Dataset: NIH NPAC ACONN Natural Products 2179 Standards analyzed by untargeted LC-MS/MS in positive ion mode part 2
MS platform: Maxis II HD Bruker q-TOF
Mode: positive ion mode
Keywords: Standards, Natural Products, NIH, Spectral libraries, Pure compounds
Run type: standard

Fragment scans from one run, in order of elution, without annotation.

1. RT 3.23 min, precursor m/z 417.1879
Mass      rel. int.
417.190   1.00
398.402   0.08
340.262   0.08
303.231   0.13
301.166   0.07
289.155   0.09
285.124   0.07
274.145   0.07
273.211   0.12
267.139   0.07
263.146   0.28
251.128   0.09
249.127   0.10
248.128   0.14
246.077   0.09
244.129   0.10
203.141   0.12
201.125   0.12
197.094   0.09
178.019   0.09
171.120   0.07
167.090   0.07
164.945   0.08
159.019   0.09
155.088   0.07
143.083   0.10
131.051   0.07
121.102   0.10

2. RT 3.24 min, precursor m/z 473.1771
Mass      rel. int.
473.181   1.00
414.171   0.02
413.165   0.10
385.170   0.02
371.144   0.06
369.169   0.03
313.146   0.02
311.126   0.03
267.134   0.02
229.121   0.04
223.101   0.02
212.081   0.02
209.141   0.01
201.134   0.02
189.090   0.02
183.116   0.05
173.059   0.02
159.119   0.02
157.098   0.02
155.088   0.06
153.072   0.02
147.081   0.02
133.102   0.02
131.084   0.02
118.083   0.02
117.067   0.01
105.070   0.04
81.031    0.02

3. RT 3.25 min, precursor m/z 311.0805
Mass      rel. int.
256.072   0.15
250.967   0.31
232.955   0.30
211.112   0.14
195.000   0.30
191.056   0.22
190.964   0.39
188.968   0.22
183.117   0.38
176.991   0.36
172.953   1.00
170.959   0.29
168.093   0.27
157.102   0.36
155.084   0.18
154.944   0.57
154.912   0.13
153.009   0.16
152.986   0.20
134.996   0.50
128.065   0.23
116.987   0.79
105.071   0.23
98.976    0.52
95.008    0.15
79.019    0.14
76.928    0.39
74.927    0.16

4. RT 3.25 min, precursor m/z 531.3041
Mass      rel. int.
453.260   0.13
436.255   0.13
429.155   0.15
417.240   0.20
299.174   0.14
289.144   0.24
273.141   0.13
264.147   0.27
263.145   1.00
262.118   0.13
245.119   0.27
235.118   0.18
222.139   0.14
217.117   0.14
211.113   0.16
209.098   0.16
201.121   0.15
199.110   0.15
187.001   0.16
183.108   0.16
181.101   0.16
177.130   0.18
175.108   0.17
171.077   0.27
159.080   0.18
155.111   0.14
143.087   0.19
105.068   0.17

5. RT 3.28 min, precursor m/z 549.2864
Mass      rel. int.
471.268   0.24
453.277   0.30
435.240   0.41
289.160   0.58
287.142   0.23
281.150   0.32
265.156   0.23
264.160   0.27
263.140   1.00
261.128   0.51
249.123   0.23
239.140   0.24
237.128   0.27
223.114   0.54
221.090   0.20
219.113   0.21
209.089   0.22
197.096   0.26
185.103   0.26
183.080   0.25
168.091   0.20
155.089   0.21
147.117   0.27
143.086   0.35
137.095   0.25
125.096   0.24
81.072    0.20
79.021    0.38

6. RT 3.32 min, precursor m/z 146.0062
Mass      rel. int.
138.974   0.17
138.927   0.12
137.928   0.17
136.916   0.27
134.924   0.45
132.924   0.12
124.934   0.15
118.948   0.17
118.912   0.13
116.986   0.23
116.907   0.17
111.846   0.25
109.988   0.25
108.957   0.22
107.947   0.14
106.980   0.14
106.923   0.30
104.014   0.42
98.978    0.14
95.010    1.00
90.947    0.45
89.941    0.18
87.907    0.14
86.994    0.42
86.003    0.41
78.013    0.14
77.986    0.15
72.935    0.18

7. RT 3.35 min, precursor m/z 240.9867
Mass      rel. int.
199.935   0.04
198.993   0.34
198.960   0.05
197.175   0.05
184.988   0.23
180.985   0.48
180.959   0.04
162.972   0.68
155.086   0.11
152.993   0.04
147.952   0.10
141.981   0.06
141.007   0.06
138.944   0.04
131.084   0.04
120.982   0.14
116.968   0.07
105.068   0.04
103.980   0.05
102.968   0.41
102.893   0.11
98.976    0.07
95.089    0.09
91.054    0.07
87.930    0.05
84.958    1.00
82.035    0.05
81.032    0.07

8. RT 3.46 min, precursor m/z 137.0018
Mass      rel. int.
120.961   0.04
118.000   0.02
116.997   0.03
116.006   0.08
108.979   0.02
104.013   0.48
102.954   0.06
100.941   0.03
99.985    0.03
99.005    0.18
96.999    0.18
95.999    1.00
95.965    0.05
95.008    0.77
87.990    0.07
87.109    0.02
87.093    0.02
87.039    0.02
86.993    0.76
86.020    0.04
86.002    0.12
79.025    0.05
78.992    0.06
78.959    0.03
78.018    0.03
77.988    0.24
76.995    0.06

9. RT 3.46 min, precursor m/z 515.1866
Mass      rel. int.
515.194   1.00
456.173   0.16
455.169   0.28
376.184   0.23
289.147   0.14
247.136   0.29
245.114   0.13
231.132   0.18
230.126   0.97
229.123   0.89
212.110   0.13
202.132   0.14
202.097   0.13
201.125   0.27
184.120   0.55
183.118   0.79
168.094   0.19
161.065   0.13
159.117   0.13
158.106   0.15
157.101   0.33
156.092   0.34
155.085   0.40
145.066   0.17
143.086   0.20
142.074   0.20
131.089   0.13
129.069   0.21

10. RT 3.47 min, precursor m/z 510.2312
Mass      rel. int.
287.134   0.18
245.117   1.00
229.121   0.21
227.107   0.46
203.072   0.17
199.110   0.52
183.116   0.75
181.101   0.78
173.132   0.17
173.059   0.24
168.091   0.25
167.086   0.19
166.080   0.20
161.059   0.23
159.081   0.19
157.100   0.49
155.086   0.86
153.072   0.30
145.104   0.16
145.064   0.23
143.085   0.18
142.081   0.24
141.072   0.28
131.088   0.16
129.071   0.19
107.050   0.22
91.054    0.14
79.021    0.15

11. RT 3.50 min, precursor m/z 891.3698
Mass      rel. int.
460.202   0.07
459.201   0.70
458.189   0.14
457.185   1.00
399.179   0.15
398.166   0.02
397.163   0.14
369.166   0.02
267.136   0.05
229.121   0.04
211.112   0.02
201.128   0.02
183.118   0.08
157.102   0.02
145.064   0.02
119.085   0.03

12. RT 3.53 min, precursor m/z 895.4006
Mass      rel. int.
461.207   0.02
460.204   0.20
459.201   1.00
400.182   0.03
399.179   0.18
313.141   0.03
267.135   0.03
183.116   0.03

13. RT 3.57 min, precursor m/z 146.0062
Mass      rel. int.
135.925   0.17
134.920   0.40
134.015   0.11
126.967   0.09
117.912   0.08
116.910   0.13
116.006   0.27
109.993   0.19
106.928   0.11
105.939   0.08
104.014   0.58
103.923   0.16
102.953   0.19
96.999    0.05
95.999    0.45
95.010    1.00
94.037    0.04
90.945    0.14
86.993    0.57
86.955    0.23
84.083    0.13
78.012    0.11
77.986    0.14
73.938    0.14
69.978    0.16

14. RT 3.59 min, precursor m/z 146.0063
Mass      rel. int.
138.974   0.05
136.919   0.11
125.011   0.09
118.911   0.08
116.913   0.08
116.010   0.21
108.920   0.07
104.014   0.28
96.994    0.09
95.998    0.57
95.970    0.12
95.007    1.00
92.987    0.08
91.948    0.07
90.948    0.17
89.938    0.07
87.996    0.13
86.992    0.63
86.003    0.31
81.972    0.17
78.067    0.15
77.989    0.16

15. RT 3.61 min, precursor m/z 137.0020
Mass      rel. int.
125.007   0.06
116.005   0.27
113.019   0.05
108.958   0.06
105.847   0.03
104.014   0.35
102.955   0.14
99.002    0.06
97.005    0.20
95.998    0.44
95.978    0.10
95.008    1.00
94.911    0.03
92.948    0.06
88.984    0.05
87.975    0.07
87.926    0.11
86.994    0.82
86.956    0.06
86.002    0.41
78.994    0.08
77.989    0.10
77.978    0.07
77.001    0.08

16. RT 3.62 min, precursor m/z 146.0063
Mass      rel. int.
138.975   0.05
135.917   0.04
134.922   0.24
120.940   0.03
116.003   0.15
109.010   0.10
102.951   0.05
100.982   0.08
100.942   0.08
95.998    0.07
95.008    1.00
91.941    0.04
89.900    0.06
87.946    0.06
86.990    0.14
86.003    0.06
72.935    0.09
71.951    0.07
70.932    0.05

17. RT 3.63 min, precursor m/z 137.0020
Mass      rel. int.
125.014   0.07
119.918   0.08
116.997   0.04
116.008   0.18
107.977   0.04
106.977   0.02
106.004   0.03
105.022   0.03
105.002   0.03
104.013   0.28
99.109    0.05
97.002    0.09
95.998    0.77
95.033    0.04
95.008    0.92
94.950    0.05
87.995    0.06
87.929    0.06
86.992    1.00
86.928    0.06
86.004    0.18
82.044    0.04
79.020    0.03
77.988    0.33

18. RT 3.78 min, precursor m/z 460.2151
Mass      rel. int.
421.209   1.00
382.203   0.62
348.179   0.51
341.068   0.35
323.061   0.29
310.189   0.22
285.259   0.31
281.034   0.32
255.211   0.56
245.029   0.24
237.009   0.29
221.041   0.43
221.018   0.31
207.000   0.26
203.020   0.50
195.002   0.87
176.992   0.47
173.133   0.25
161.133   0.24
157.101   0.30
152.989   0.41
145.102   0.39
143.003   0.23
134.984   0.32
124.990   0.31
107.086   0.25
95.085    0.29
81.069    0.43

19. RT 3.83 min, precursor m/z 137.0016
Mass      rel. int.
126.011   0.10
120.961   0.06
120.927   0.04
118.945   0.04
116.004   0.28
108.011   0.34
104.015   0.68
102.949   0.12
100.935   0.10
98.999    0.10
96.999    0.17
96.872    0.04
95.999    0.62
95.941    0.06
95.008    1.00
87.991    0.17
86.992    0.87
86.110    0.10
86.002    0.19
78.015    0.07
77.988    0.39
77.000    0.08
72.989    0.09

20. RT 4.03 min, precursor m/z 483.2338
Mass      rel. int.
483.237   1.00
424.216   0.10
423.217   0.77
363.198   0.11
299.206   0.11
281.191   0.10
253.199   0.14
253.159   0.06
243.141   0.08
239.146   0.07
213.126   0.09
210.108   0.10
198.138   0.08
197.134   0.12
195.119   0.06
187.151   0.07
183.118   0.22
183.078   0.10
182.108   0.18
171.078   0.08
169.101   0.11
159.115   0.11
155.085   0.16
147.119   0.07
131.084   0.07
129.071   0.08
119.086   0.12
91.055    0.06

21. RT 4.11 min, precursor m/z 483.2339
Mass      rel. int.
483.237   0.50
423.212   1.00
363.199   0.22
311.321   0.11
271.204   0.20
253.186   0.24
227.203   0.12
225.140   0.15
199.114   0.13
189.164   0.18
185.130   0.16
183.118   0.21
182.109   0.25
175.144   0.23
173.135   0.17
171.117   0.39
161.132   0.16
147.083   0.20
138.072   0.16
135.079   0.17
133.103   0.13
133.082   0.16
131.087   0.28
123.118   0.11
119.086   0.22
117.070   0.12
109.103   0.14
107.086   0.13

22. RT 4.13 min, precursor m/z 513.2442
Mass      rel. int.
513.252   1.00
455.247   0.06
454.226   0.08
414.182   0.07
413.196   0.30
413.090   0.04
407.151   0.05
405.247   0.05
397.168   0.09
315.193   0.04
313.146   0.06
281.189   0.06
268.135   0.05
267.138   0.16
250.850   0.07
229.122   0.08
200.120   0.06
193.098   0.05
184.115   0.05
176.020   0.04
161.130   0.05
159.117   0.05
157.099   0.07
143.085   0.05
141.070   0.05
133.067   0.05
113.051   0.05
95.089    0.05

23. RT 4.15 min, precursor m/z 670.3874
Mass      rel. int.
670.395   1.00
613.279   0.02
611.375   0.11
611.193   0.02
610.379   0.16
578.236   0.02
478.330   0.08
358.166   0.02
357.240   0.02
357.167   0.18
356.205   0.02
355.220   0.02
342.132   0.02
296.161   0.02
295.171   0.02
276.197   0.13
276.151   0.03
267.174   0.02
265.158   0.02
251.134   0.02
249.164   0.03
212.122   0.03
200.103   0.02
197.193   0.03
187.115   0.02
183.116   0.03
155.082   0.02
91.055    0.02

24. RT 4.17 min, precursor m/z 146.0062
Mass      rel. int.
134.910   0.15
128.968   0.07
116.910   0.06
115.977   0.19
104.013   0.30
102.943   0.13
99.949    0.16
97.003    0.16
96.036    0.08
96.000    0.32
95.010    1.00
92.945    0.08
91.943    0.10
90.949    0.09
89.969    0.10
88.966    0.20
86.991    0.08
86.003    0.15

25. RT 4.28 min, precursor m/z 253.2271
Mass      rel. int.
253.228   1.00
231.092   0.03
225.131   0.03
211.981   0.05
211.155   0.03
197.132   0.04
193.938   0.02
192.921   0.05
191.919   0.03
188.932   0.05
188.881   0.04
182.180   0.05
179.179   0.04
173.907   0.08
170.912   0.05
169.091   0.03
161.888   0.04
159.886   0.04
158.954   0.04
154.948   0.05
153.009   0.05
152.951   0.04
150.932   0.04
141.062   0.03
128.945   0.02
119.947   0.04
119.085   0.11
71.060    0.38

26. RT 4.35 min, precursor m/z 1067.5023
Mass      rel. int.
547.263   0.03
546.258   0.28
545.253   1.00
486.236   0.06
485.231   0.24
425.215   0.03
303.174   0.03
281.190   0.08
253.196   0.08
239.143   0.02
225.129   0.05
213.127   0.02
211.148   0.03
211.114   0.02
197.132   0.04
173.133   0.02
169.101   0.02
105.034   0.19

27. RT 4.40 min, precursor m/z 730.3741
Mass      rel. int.
593.314   0.24
531.300   0.22
383.222   0.50
355.233   0.24
313.184   0.37
295.170   1.00
285.187   0.19
283.167   0.28
277.154   0.29
267.174   0.70
255.234   0.18
253.145   0.24
249.163   0.17
236.117   0.14
225.163   0.19
225.129   0.24
223.149   0.28
211.110   0.24
209.135   0.19
197.134   0.30
195.117   0.15
183.118   0.17
171.116   0.21
161.135   0.15
149.098   0.14
133.086   0.25
105.031   0.18
81.071    0.15

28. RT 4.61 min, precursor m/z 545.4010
Mass      rel. int.
545.405   1.00
528.491   0.02
510.468   0.03
447.219   0.02
425.339   0.02
419.291   0.02
383.304   0.02
361.773   0.02
337.045   0.02
213.013   0.02
197.196   0.06
197.046   0.03
187.132   0.02
163.155   0.03
152.948   0.02
147.043   0.01
137.091   0.01
136.980   0.01
135.127   0.02
133.100   0.02
133.065   0.02
129.902   0.03
129.077   0.02
123.114   0.01
119.073   0.03
97.101    0.01
85.102    0.02
81.067    0.02

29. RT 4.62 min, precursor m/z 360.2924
Mass      rel. int.
299.880   0.06
282.287   0.39
281.876   0.09
272.885   0.09
268.987   0.06
265.256   0.16
254.871   0.07
247.243   0.22
243.887   0.06
242.879   0.07
240.264   0.08
217.034   0.06
201.095   0.09
177.058   0.08
173.894   0.09
165.163   0.08
158.016   0.08
156.139   0.07
155.955   0.11
154.954   0.22
152.946   0.06
150.055   0.06
149.130   0.06
137.928   0.08
116.113   0.08
105.036   0.17
97.063    0.07
79.020    1.00

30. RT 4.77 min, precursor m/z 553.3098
Mass      rel. int.
553.316   0.03
476.302   0.05
475.297   0.31
420.243   0.20
419.238   0.71
372.103   0.02
371.101   0.04
365.180   0.05
364.175   0.11
363.173   1.00
356.072   0.03
355.069   0.08
308.112   0.15
307.109   0.60
299.062   0.14
285.011   0.12
269.054   0.03
266.996   0.02
252.050   0.11
251.047   0.76
226.048   0.06
225.043   0.15
223.067   0.11
207.036   0.02
175.018   0.03
79.018    0.03

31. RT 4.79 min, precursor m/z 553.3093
Mass      rel. int.
476.305   0.08
476.256   0.02
475.300   0.32
420.240   0.11
419.236   0.74
381.183   0.02
371.091   0.03
364.178   0.12
363.172   0.98
363.113   0.03
355.066   0.04
325.121   0.04
308.111   0.05
307.112   0.68
299.060   0.04
285.016   0.02
269.053   0.03
252.047   0.10
251.047   1.00
225.045   0.05
223.065   0.07
207.032   0.03
175.019   0.04
147.116   0.05
91.056    0.06
79.021    0.08

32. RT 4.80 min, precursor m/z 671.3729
Mass      rel. int.
671.380   1.00
612.367   0.10
611.361   0.37
564.888   0.05
560.750   0.06
552.347   0.15
551.336   0.76
548.175   0.05
492.323   0.07
491.311   0.17
474.308   0.05
469.335   0.06
372.808   0.10
360.811   0.05
356.793   0.05
347.752   0.05
315.195   0.05
297.220   0.06
287.239   0.11
283.266   0.11
267.169   0.08
241.119   0.06
227.154   0.05
213.116   0.05
201.163   0.05
183.116   0.05
131.086   0.09
131.038   0.07

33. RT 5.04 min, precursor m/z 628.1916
Mass      rel. int.
445.127   0.11
429.087   0.15
373.091   0.10
372.103   0.13
371.100   0.60
359.029   0.19
357.068   0.10
356.072   0.25
355.070   1.00
303.019   0.07
300.065   0.22
299.061   0.95
297.085   0.11
286.010   0.09
285.009   0.48
283.031   0.11
281.053   0.10
268.979   0.08
227.022   0.09
226.043   0.11
225.044   0.97
224.065   0.15
223.065   0.57
207.033   0.08
167.057   0.26
149.044   0.12
91.057    0.32
73.045    0.23

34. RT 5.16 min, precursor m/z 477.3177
Mass      rel. int.
477.321   1.00
443.733   0.01
432.216   0.01
417.297   0.03
396.043   0.01
366.188   0.02
365.190   0.11
347.201   0.02
343.088   0.01
339.128   0.02
327.767   0.01
283.183   0.02
259.193   0.01
254.871   0.01
253.067   0.02
241.082   0.01
226.144   0.01
189.128   0.01
158.107   0.01
157.063   0.01
149.097   0.01
137.094   0.01
135.116   0.01
132.089   0.01
125.136   0.01
121.063   0.01
112.012   0.01
109.100   0.01

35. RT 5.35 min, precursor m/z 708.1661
Mass      rel. int.
708.174   1.00
695.730   0.01
668.372   0.01
627.906   0.01
598.620   0.01
524.331   0.01
479.340   0.01
471.282   0.01
447.778   0.01
432.725   0.01
432.086   0.01
425.388   0.01
374.096   0.01
373.094   0.01
359.067   0.02
358.068   0.01
357.064   0.01
317.179   0.01
303.072   0.01
300.061   0.01
238.988   0.01
237.076   0.01
193.084   0.01
163.159   0.01
147.126   0.01
109.104   0.01
74.047    0.01
73.047    0.01

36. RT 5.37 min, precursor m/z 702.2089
Mass      rel. int.
446.123   0.11
445.124   0.20
430.093   0.12
429.091   0.33
373.083   0.12
372.104   0.12
371.103   0.55
360.034   0.11
359.031   0.55
356.063   0.10
355.072   0.75
303.019   0.14
300.065   0.17
299.061   1.00
297.084   0.14
286.014   0.16
285.009   0.70
283.031   0.13
281.051   0.14
266.998   0.16
227.023   0.12
226.042   0.11
225.042   1.00
223.063   0.62
167.055   0.24
149.044   0.31
91.058    0.25
73.047    0.39

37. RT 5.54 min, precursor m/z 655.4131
Mass      rel. int.
655.421   1.00
653.282   0.01
597.447   0.01
597.403   0.02
596.400   0.07
595.400   0.13
567.376   0.01
567.044   0.01
510.366   0.01
474.111   0.01
464.369   0.01
463.357   0.01
455.338   0.01
404.654   0.01
201.140   0.01
187.079   0.01
185.134   0.01
183.118   0.02
168.092   0.01
161.066   0.01
155.086   0.01
143.091   0.01
142.077   0.01
123.117   0.01
110.108   0.01

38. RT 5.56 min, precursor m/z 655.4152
Mass      rel. int.
655.422   1.00
597.430   0.02
596.403   0.07
595.399   0.21
509.364   0.02
463.368   0.01
405.289   0.01
352.965   0.01
340.165   0.01
312.297   0.01
307.292   0.01
229.122   0.01
211.111   0.01
208.126   0.01
201.117   0.01
189.085   0.01
185.129   0.01
183.117   0.04
183.068   0.02
182.076   0.01
173.098   0.01
173.059   0.01
168.092   0.01
145.104   0.01
131.084   0.02
123.115   0.01
119.084   0.01
95.085    0.01

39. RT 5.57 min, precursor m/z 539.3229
Mass      rel. int.
499.281   0.19
498.292   0.16
497.281   1.00
465.017   0.06
441.208   0.17
402.995   0.06
399.207   0.07
391.012   0.06
385.213   0.06
371.155   0.18
369.770   0.07
366.181   0.08
328.001   0.07
300.309   0.12
300.255   0.07
283.281   0.38
283.173   0.06
282.314   0.14
282.284   0.37
282.227   0.12
282.145   0.07
229.152   0.06
223.110   0.07
213.098   0.06
184.898   0.13
165.099   0.08
95.082    0.10
91.056    0.09

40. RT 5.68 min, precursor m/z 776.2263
Mass      rel. int.
503.103   0.10
445.127   0.22
430.088   0.09
429.089   0.28
372.102   0.16
371.104   0.62
360.031   0.10
359.030   0.48
357.070   0.11
356.069   0.14
355.071   0.95
303.021   0.08
301.062   0.13
300.062   0.29
299.063   1.00
297.083   0.13
286.010   0.11
285.011   0.42
283.032   0.09
281.050   0.12
267.004   0.08
226.044   0.09
225.043   0.66
223.064   0.36
167.056   0.30
149.046   0.12
91.057    0.34
73.045    0.23

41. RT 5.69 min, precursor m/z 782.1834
Mass      rel. int.
782.191   1.00
778.889   0.02
749.524   0.02
722.589   0.02
677.341   0.02
663.439   0.02
615.481   0.01
512.361   0.03
400.730   0.02
356.703   0.02
356.066   0.03
313.180   0.01
300.062   0.02
296.235   0.02
289.180   0.02
287.000   0.03
255.311   0.02
255.212   0.02
247.126   0.02
237.158   0.02
229.036   0.01
225.042   0.02
213.133   0.02
175.112   0.03
169.062   0.02
140.075   0.02
92.061    0.01
79.012    0.02

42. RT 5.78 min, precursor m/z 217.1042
Mass      rel. int.
217.107   1.00
158.079   0.08
153.930   0.10
144.086   0.06
112.952   0.11
98.896    0.15
95.952    0.13
74.935    0.05

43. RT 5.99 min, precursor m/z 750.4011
Mass      rel. int.
712.384   0.05
711.385   0.36
710.389   0.36
709.385   1.00
695.351   0.04
694.358   0.05
693.357   0.14
489.174   0.02
487.182   0.02
387.207   0.03
333.069   0.03
331.149   0.05
271.087   0.02

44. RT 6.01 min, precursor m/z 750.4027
Mass      rel. int.
712.383   0.05
711.384   0.32
710.389   0.40
710.300   0.02
709.385   1.00
709.301   0.04
695.351   0.06
694.358   0.06
693.353   0.17
677.325   0.02
653.321   0.04
631.434   0.02
489.165   0.02
487.192   0.03
471.152   0.03
387.209   0.02
333.071   0.03
331.147   0.03

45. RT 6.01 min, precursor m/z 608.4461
Mass      rel. int.
424.304   0.04
423.298   0.09
408.310   0.04
407.299   0.09
406.297   0.22
294.168   0.02
254.174   0.02
253.157   0.03
252.158   0.08
251.185   0.02
241.158   0.02
240.158   0.12
237.168   0.12
236.163   1.00

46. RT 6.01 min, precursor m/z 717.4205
Mass      rel. int.
717.430   0.56
515.291   0.03
499.286   0.02
498.287   0.23
497.281   1.00
441.219   0.12
243.137   0.02
228.147   0.03
193.160   0.09
151.112   0.15
137.096   0.03

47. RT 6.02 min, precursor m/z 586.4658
Mass      rel. int.
586.468   1.00
475.354   0.06
474.340   0.29
456.339   0.07
415.331   0.10
414.324   0.40
403.326   0.05
402.343   0.08
384.315   0.17
362.221   0.05
303.197   0.06
302.197   0.24
290.199   0.08
272.182   0.07
255.189   0.08
232.084   0.12
200.168   0.09
190.071   0.27
160.061   0.52
142.050   0.40
118.051   0.10
114.058   0.05
102.055   0.24
100.040   0.37
90.975    0.05
88.038    0.09
84.044    0.14
71.082    0.10

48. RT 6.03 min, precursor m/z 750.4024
Mass      rel. int.
712.382   0.05
711.385   0.27
710.388   0.34
709.384   1.00
695.351   0.06
694.358   0.05
693.352   0.15
653.321   0.02
521.229   0.02
487.184   0.02
387.211   0.02
333.068   0.04
331.146   0.03
147.118   0.03

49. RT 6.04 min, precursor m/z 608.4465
Mass      rel. int.
573.310   0.05
562.095   0.05
550.690   0.07
540.924   0.06
523.233   0.05
490.106   0.05
435.198   0.05
434.305   0.05
425.286   0.05
422.287   0.05
408.304   0.05
406.294   0.30
341.208   0.05
324.159   0.06
285.971   0.05
278.185   0.07
252.157   0.17
251.724   0.05
251.192   0.05
240.157   0.12
237.164   0.14
236.163   1.00
233.075   0.06
212.983   0.05
202.016   0.06
164.029   0.08
123.080   0.06
107.970   0.06

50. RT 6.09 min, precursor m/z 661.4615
Mass      rel. int.
661.468   1.00
551.345   0.01
550.343   0.03
549.345   0.11
498.305   0.01
438.222   0.01
437.943   0.01
437.216   0.04
419.201   0.01
345.284   0.01
291.242   0.01
236.161   0.01
192.146   0.01

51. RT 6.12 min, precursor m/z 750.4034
Mass      rel. int.
712.389   0.04
711.381   0.28
711.309   0.02
710.389   0.34
710.314   0.04
709.385   1.00
695.364   0.04
694.350   0.09
693.354   0.14
653.314   0.02
631.430   0.03
489.181   0.04
487.187   0.03
471.156   0.03
387.211   0.03
333.065   0.02
331.148   0.03
269.096   0.03
219.086   0.03
